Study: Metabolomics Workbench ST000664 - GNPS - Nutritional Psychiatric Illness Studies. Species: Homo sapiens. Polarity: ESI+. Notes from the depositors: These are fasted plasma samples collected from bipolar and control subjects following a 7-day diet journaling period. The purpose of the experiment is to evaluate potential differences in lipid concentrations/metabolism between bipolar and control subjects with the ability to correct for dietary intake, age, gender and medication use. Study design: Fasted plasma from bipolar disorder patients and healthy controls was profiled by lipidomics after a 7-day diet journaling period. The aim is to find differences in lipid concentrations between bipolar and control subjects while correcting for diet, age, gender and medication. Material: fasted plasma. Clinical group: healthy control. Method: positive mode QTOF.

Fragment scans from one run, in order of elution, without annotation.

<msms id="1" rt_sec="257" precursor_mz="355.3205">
<mzs>55.0543 59.0636 71.0875 87.0466 103.0765 165.0729 166.0771 175.1339 191.1772 195.0289 199.0716 217.0171 233.9897 267.0018 294.9281 295.0069 295.1914 296.2870 303.3068 337.2817 338.2389 338.3404</mzs>
<intensities>42 151 67 42 107 117 51 267 47 48 124 67 52 56 98 156 156 78 79 63 105 999</intensities>
</msms>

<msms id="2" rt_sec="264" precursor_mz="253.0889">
<mzs>59.0631 88.9374 114.9523 116.9683 134.9784 152.9881 195.0359 253.0889</mzs>
<intensities>395 25 22 636 51 31 999 121</intensities>
</msms>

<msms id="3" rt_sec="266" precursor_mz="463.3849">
<mzs>59.0631 98.9863 139.0754 195.0340 207.0276 281.0535 298.9837 315.0188 319.3094 324.0147 329.2474 341.0168 342.0191 347.3347 349.2851 381.3015 417.3657 421.3562 427.3585 430.1054 445.3686 463.3798</mzs>
<intensities>52 47 35 24 37 21 22 23 30 23 31 24 55 24 32 36 35 88 79 35 249 999</intensities>
</msms>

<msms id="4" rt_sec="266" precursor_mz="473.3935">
<mzs>59.0628 116.9693 195.0358 237.0834 279.0935 352.9658 390.9715 473.3930</mzs>
<intensities>999 29 158 67 56 28 21 805</intensities>
</msms>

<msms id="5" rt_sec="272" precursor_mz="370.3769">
<mzs>59.0624 232.9790 309.9956 328.0695 353.3501 370.3810</mzs>
<intensities>999 255 62 32 33 428</intensities>
</msms>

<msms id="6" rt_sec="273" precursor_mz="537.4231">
<mzs>59.0630 147.0610 195.0365 281.0431 281.0550 282.0591 419.3560 442.1250 504.0938 537.4244</mzs>
<intensities>249 31 215 100 14 101 35 72 135 999</intensities>
</msms>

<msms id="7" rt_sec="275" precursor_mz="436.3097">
<mzs>98.9760 125.0613 153.0537 154.0608 235.1689 281.1728 310.2006 324.2209 338.2398 352.2579 362.2753 365.2572 366.2674 374.2711 376.2882 390.3479 392.2873 394.3002 418.3362 419.3112 436.3080</mzs>
<intensities>30 13 18 12 14 14 25 18 20 12 14 16 17 70 574 13 17 122 39 17 999</intensities>
</msms>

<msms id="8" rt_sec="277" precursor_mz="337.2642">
<mzs>59.0618 97.1010 153.0559 174.9212 198.9580 201.0491 216.9512 277.0302 279.0943</mzs>
<intensities>170 33 93 22 47 270 74 77 999</intensities>
</msms>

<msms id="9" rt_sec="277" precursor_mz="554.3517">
<mzs>217.0176 355.0693 360.3209 371.0959 554.3514</mzs>
<intensities>999 33 66 30 230</intensities>
</msms>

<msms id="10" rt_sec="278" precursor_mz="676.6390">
<mzs>303.3040 304.3075 321.3141 322.3175 338.3411 339.3446</mzs>
<intensities>58 57 128 122 999 988</intensities>
</msms>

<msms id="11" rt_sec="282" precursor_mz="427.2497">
<mzs>164.9852 179.0009 180.9801 194.9958 196.9754 197.0135 210.9895 247.0632 261.0787 263.0584 265.0739 279.0898 329.1425 345.1739 427.2501</mzs>
<intensities>105 194 40 55 7 7 7 92 31 23 9 7 20 6 999</intensities>
</msms>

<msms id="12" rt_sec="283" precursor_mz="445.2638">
<mzs>59.0647 164.9848 167.0710 179.0001 180.9791 195.0423 247.0689 261.0794 263.0593 275.0096 341.0198 426.9885 427.2492 427.3750 445.2586</mzs>
<intensities>120 63 53 124 25 31 27 38 44 25 20 31 999 76 120</intensities>
</msms>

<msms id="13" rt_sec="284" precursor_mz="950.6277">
<mzs>221.1140 259.1695 415.1702 471.2438 527.3010 543.2945 583.3660 599.3531 655.4123 691.3437 709.3526 747.4042 765.4149 785.4785 803.4698 821.4776 841.5234 859.5292 877.5352 897.5786 915.5771 950.6282</mzs>
<intensities>11 168 17 11 19 42 8 40 20 71 128 65 143 10 75 136 13 56 27 15 35 999</intensities>
</msms>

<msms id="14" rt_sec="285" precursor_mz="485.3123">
<mzs>351.2563 369.2643 407.2795 425.2901 467.3094 485.3144</mzs>
<intensities>999 174 32 117 22 956</intensities>
</msms>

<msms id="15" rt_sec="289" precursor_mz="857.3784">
<mzs>195.0347 237.0830 857.3815</mzs>
<intensities>207 999 384</intensities>
</msms>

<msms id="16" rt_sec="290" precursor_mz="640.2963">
<mzs>223.0521 272.2094 279.1137 280.1173 335.1777 336.1810 337.1836 454.1242 455.1285 509.1831 510.1888 511.1913 566.2496 567.2539 622.3137 623.3148</mzs>
<intensities>28 20 23 27 24 34 25 46 54 22 138 243 68 227 70 999</intensities>
</msms>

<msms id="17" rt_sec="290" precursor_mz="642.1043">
<mzs>223.0528 224.0548 279.1137 281.1196 336.1821 454.1230 455.1273 456.1285 457.1376 510.1844 511.1875 512.1935 513.1937 567.2599 568.2516 569.2469 569.2648 623.3143 624.3258 625.3199 625.3741</mzs>
<intensities>29 21 21 38 25 51 68 22 30 47 164 150 134 22 130 24 83 86 220 999 22</intensities>
</msms>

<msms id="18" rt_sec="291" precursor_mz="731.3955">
<mzs>96.0680 111.0922 184.0751 185.0757 600.8347 643.2798 713.4865 731.3943</mzs>
<intensities>16 719 102 15 20 56 69 999</intensities>
</msms>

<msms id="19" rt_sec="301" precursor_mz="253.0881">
<mzs>59.0629 88.9380 114.9523 116.9683 134.9790 195.0359 253.0891</mzs>
<intensities>396 39 30 679 64 999 102</intensities>
</msms>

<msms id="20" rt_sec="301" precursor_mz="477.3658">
<mzs>59.0633 279.1124 416.9162 417.1857</mzs>
<intensities>999 25 31 214</intensities>
</msms>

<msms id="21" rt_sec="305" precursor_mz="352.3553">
<mzs>57.0720 59.0619 69.0718 95.0892 113.0590 114.0916 121.1017 135.1158 146.8734 148.8866 170.1534 195.0358 205.1944 232.9759 232.9864 250.9940 292.0093 292.9992 293.0106 311.0159 335.3267 352.3531</mzs>
<intensities>25 55 72 26 36 29 71 91 110 172 35 106 29 222 145 128 75 168 100 59 264 999</intensities>
</msms>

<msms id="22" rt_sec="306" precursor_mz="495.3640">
<mzs>59.0626 99.0436 125.0591 153.0552 163.1466 169.0465 195.0430 363.3120 374.9947 375.3294 381.3314 391.3472 418.0316 419.3507 435.3531</mzs>
<intensities>25 22 124 257 23 38 31 25 34 69 84 26 27 999 25</intensities>
</msms>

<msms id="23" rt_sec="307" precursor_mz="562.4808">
<mzs>59.0632 83.0871 100.1131 165.0540 480.3901 480.4155 502.2956 502.3285 562.4750</mzs>
<intensities>16 41 553 27 46 68 233 23 999</intensities>
</msms>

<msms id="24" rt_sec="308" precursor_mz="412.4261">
<mzs>59.0629 100.1162 115.0766 148.8812 148.8932 217.0126 218.0172 232.9801 251.0048 292.9980 293.0128 352.0408 395.2437 395.3853 412.4249</mzs>
<intensities>809 94 101 29 29 434 313 450 37 453 121 354 141 703 999</intensities>
</msms>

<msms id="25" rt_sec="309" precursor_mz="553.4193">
<mzs>59.0630 195.0410 279.2302 297.2479 424.2038 433.0146 495.3501 499.4562 517.4696 536.3282 553.4255</mzs>
<intensities>494 28 10 21 74 111 53 40 113 83 999</intensities>
</msms>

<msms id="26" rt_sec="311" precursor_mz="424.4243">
<mzs>58.8875 59.0627 239.1466 424.4276</mzs>
<intensities>21 999 91 920</intensities>
</msms>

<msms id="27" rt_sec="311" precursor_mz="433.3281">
<mzs>57.0725 59.0641 71.0858 85.1024 127.1515 141.1658 149.0232 195.0320 237.0854 239.0933 275.1642 289.1703 289.1838 299.2590 299.2658 314.9845 415.3476 416.2469</mzs>
<intensities>179 26 397 309 216 203 999 81 77 77 152 184 28 129 86 89 34 136</intensities>
</msms>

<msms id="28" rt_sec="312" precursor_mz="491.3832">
<mzs>59.0622 117.0392 431.0073 456.3571 491.3868</mzs>
<intensities>999 78 128 855 968</intensities>
</msms>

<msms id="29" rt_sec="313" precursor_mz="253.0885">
<mzs>59.0632 88.9375 114.9520 116.9683 134.9790 152.9899 195.0367 253.0911</mzs>
<intensities>357 26 25 621 53 23 999 90</intensities>
</msms>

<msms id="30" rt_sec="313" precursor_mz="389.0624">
<mzs>116.9687 134.9773 195.0362 371.0547</mzs>
<intensities>262 33 999 238</intensities>
</msms>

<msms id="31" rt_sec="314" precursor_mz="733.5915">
<mzs>184.0729 675.5402 733.5889</mzs>
<intensities>338 999 174</intensities>
</msms>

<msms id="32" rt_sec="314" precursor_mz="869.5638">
<mzs>184.0729 675.5397 697.5187 699.5307 869.5751</mzs>
<intensities>217 999 20 24 164</intensities>
</msms>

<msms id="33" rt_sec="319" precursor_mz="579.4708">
<mzs>59.0626 165.0904 195.0340 289.2924 427.3521 429.3705 444.3774 445.3674 485.4097 503.4122 508.4527 521.4153 525.4777 526.4501 526.4800 543.4557 543.4778 544.4841 561.4957 562.4742 562.5021 579.4725</mzs>
<intensities>252 39 33 17 35 229 33 427 29 186 25 116 31 20 32 16 36 79 29 21 48 999</intensities>
</msms>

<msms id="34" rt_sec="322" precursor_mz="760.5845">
<mzs>184.0737 185.0770 701.5560 702.5602 760.5911</mzs>
<intensities>313 41 72 999 339</intensities>
</msms>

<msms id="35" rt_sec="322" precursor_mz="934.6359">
<mzs>219.1754 415.1748 471.2397 527.2990 563.2258 581.2333 583.3642 619.2881 637.3000 639.4234 675.3506 693.3613 731.4147 749.4237 787.4737 805.4868 843.5211 843.5491 861.5537 899.6134 917.6160 934.6395</mzs>
<intensities>5 65 75 134 33 81 32 39 109 28 70 170 112 260 28 79 6 11 32 18 9 999</intensities>
</msms>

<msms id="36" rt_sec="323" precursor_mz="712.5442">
<mzs>59.0657 184.0731 540.4763 653.4876 664.4625 701.5563</mzs>
<intensities>47 451 281 21 398 999</intensities>
</msms>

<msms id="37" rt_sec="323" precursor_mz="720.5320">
<mzs>100.1105 184.0732 185.0838 262.2472 262.2648 280.2630 370.2585 432.2518 461.7915 500.4833 518.4664 518.4979 650.4092 654.4052 680.4306 690.9997 691.5226 720.5319</mzs>
<intensities>13 60 18 8 9 13 12 10 27 114 13 62 32 6 35 85 6 999</intensities>
</msms>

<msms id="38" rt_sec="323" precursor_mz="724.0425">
<mzs>146.9817 500.4852 540.4756 541.4760 664.4628 665.4691 721.2629 724.0352</mzs>
<intensities>29 25 708 174 999 287 47 57</intensities>
</msms>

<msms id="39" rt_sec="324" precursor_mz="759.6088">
<mzs>184.0730 701.5563 759.6099</mzs>
<intensities>351 999 95</intensities>
</msms>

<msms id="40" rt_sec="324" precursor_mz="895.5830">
<mzs>184.0734 701.5554 895.5833</mzs>
<intensities>173 999 136</intensities>
</msms>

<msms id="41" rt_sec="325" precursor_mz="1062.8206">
<mzs>184.0737 664.4605 664.4730 698.5138 701.5630 723.5487 724.5263 724.5616 884.6440 939.5864 1062.8140</mzs>
<intensities>162 52 93 36 999 979 36 27 60 41 185</intensities>
</msms>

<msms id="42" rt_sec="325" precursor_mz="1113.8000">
<mzs>195.0369 540.4734 541.4820 592.5109 664.4431 664.4689 665.4569 680.3726 723.5398 724.5339 724.5553 725.5562 802.4799 802.4987 803.4527 863.4929 1053.2590 1082.8109 1082.8311 1096.7074 1113.8008</mzs>
<intensities>38 108 33 32 20 109 64 17 684 107 180 29 20 70 24 56 28 14 47 14 999</intensities>
</msms>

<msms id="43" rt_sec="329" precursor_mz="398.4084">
<mzs>59.0625 338.9710 340.3554 398.4102</mzs>
<intensities>999 48 41 271</intensities>
</msms>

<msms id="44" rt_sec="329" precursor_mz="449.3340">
<mzs>59.0627 71.0855 141.1583 149.0209 195.0332 195.0395 197.0480 207.0954 221.1376 416.3618 419.2301 419.2567 432.3531</mzs>
<intensities>999 21 30 107 53 93 70 54 75 102 223 26 356</intensities>
</msms>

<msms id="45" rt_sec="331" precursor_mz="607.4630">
<mzs>59.0618 195.0323 217.0151 413.2744 470.3761 547.3648 607.4584</mzs>
<intensities>112 26 69 104 20 153 999</intensities>
</msms>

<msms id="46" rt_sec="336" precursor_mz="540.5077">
<mzs>59.0635 89.0683 133.0842 195.0459 211.0961 327.1875 327.2015 383.3070 523.4218 540.5129</mzs>
<intensities>453 36 218 264 110 728 963 296 260 999</intensities>
</msms>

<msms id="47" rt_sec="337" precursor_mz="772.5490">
<mzs>125.0037 184.0735 369.1148 578.4521 653.4422 712.5449 772.5446</mzs>
<intensities>8 165 7 17 41 177 999</intensities>
</msms>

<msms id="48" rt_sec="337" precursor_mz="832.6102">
<mzs>184.0733 354.1264 561.3254 561.3489 563.3687 647.4374 647.4661 676.4570 687.4702 687.4926 728.5211 770.4847 772.5742 774.5553 786.5572 815.5416 832.6185</mzs>
<intensities>318 22 21 21 21 37 74 98 38 49 24 40 56 999 24 33 151</intensities>
</msms>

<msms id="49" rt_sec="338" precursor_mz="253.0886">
<mzs>59.0634 88.9379 114.9529 116.9686 134.9790 152.9890 195.0373 253.0919</mzs>
<intensities>370 25 27 619 47 22 999 90</intensities>
</msms>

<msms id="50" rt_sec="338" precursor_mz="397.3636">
<mzs>57.0695 59.0638 97.1024 111.1191 149.0224 150.0291 217.0173 232.9864 277.0367 314.9873 338.9629 343.1906 343.2141 344.2023 380.2044 380.2333 397.3676</mzs>
<intensities>9 25 23 12 110 29 26 18 30 42 82 55 66 16 35 23 999</intensities>
</msms>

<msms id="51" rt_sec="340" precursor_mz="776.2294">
<mzs>146.9911 184.0714 185.0783 223.0656 266.9968 281.0522 297.0940 341.0187 355.0703 371.1009 429.0887 445.1282 503.0916 503.1232 593.4512 593.4749 717.4166 717.4489 741.1808 741.2098 754.5302 776.2248</mzs>
<intensities>71 403 58 69 65 165 95 153 391 406 276 201 103 110 431 67 82 554 175 50 101 999</intensities>
</msms>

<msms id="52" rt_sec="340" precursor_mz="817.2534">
<mzs>59.0619 184.0743 605.0424 752.4943 758.5615 758.5848 759.5676 786.0052 817.2516</mzs>
<intensities>86 129 38 43 43 21 143 58 999</intensities>
</msms>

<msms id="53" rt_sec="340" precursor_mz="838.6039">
<mzs>184.0738 578.5013 578.5268 653.5497 694.4408 753.5196 778.5092 780.5492 838.6021</mzs>
<intensities>117 23 72 36 25 89 39 999 291</intensities>
</msms>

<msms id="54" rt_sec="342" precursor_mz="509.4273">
<mzs>59.0633 151.0736 184.0752 195.0348 196.0456 197.0388 262.2497 265.1846 390.9637 391.3167 448.9948 451.3625 451.3831 491.4732 492.3642 509.4225</mzs>
<intensities>417 26 42 217 15 15 56 34 144 68 95 81 125 326 46 999</intensities>
</msms>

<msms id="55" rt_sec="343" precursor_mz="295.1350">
<mzs>116.9679 134.9794 195.0352 196.0383 237.0835 277.1809 277.2103 295.1360</mzs>
<intensities>528 89 922 36 999 25 25 68</intensities>
</msms>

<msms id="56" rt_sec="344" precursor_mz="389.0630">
<mzs>116.9675 134.9785 195.0356 371.0537 389.0614</mzs>
<intensities>268 37 999 210 58</intensities>
</msms>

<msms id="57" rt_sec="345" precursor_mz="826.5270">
<mzs>146.9830 184.0734 621.4788 621.4914 643.4658 643.5157 741.5538 767.4610 768.5552 768.5884 808.5820 826.5273</mzs>
<intensities>5 23 15 6 119 10 15 109 20 15 46 999</intensities>
</msms>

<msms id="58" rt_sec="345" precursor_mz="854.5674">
<mzs>184.0726 577.5162 837.5511 854.5672</mzs>
<intensities>151 232 27 999</intensities>
</msms>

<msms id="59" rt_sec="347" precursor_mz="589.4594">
<mzs>59.0635 201.0421 259.1690 395.0692 426.9954 427.0179 447.3846 469.0555 554.4185 572.4276 572.4654 589.4592</mzs>
<intensities>147 166 10 380 171 88 26 20 22 234 15 999</intensities>
</msms>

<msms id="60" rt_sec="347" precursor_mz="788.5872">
<mzs>184.0732 730.5344 788.5928</mzs>
<intensities>115 999 298</intensities>
</msms>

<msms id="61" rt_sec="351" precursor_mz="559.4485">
<mzs>59.0622 559.4560</mzs>
<intensities>619 999</intensities>
</msms>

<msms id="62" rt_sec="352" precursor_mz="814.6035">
<mzs>184.0737 756.5522 814.6028</mzs>
<intensities>140 999 172</intensities>
</msms>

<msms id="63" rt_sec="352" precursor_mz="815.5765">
<mzs>184.0730 185.0759 756.5480 757.5545</mzs>
<intensities>145 23 86 999</intensities>
</msms>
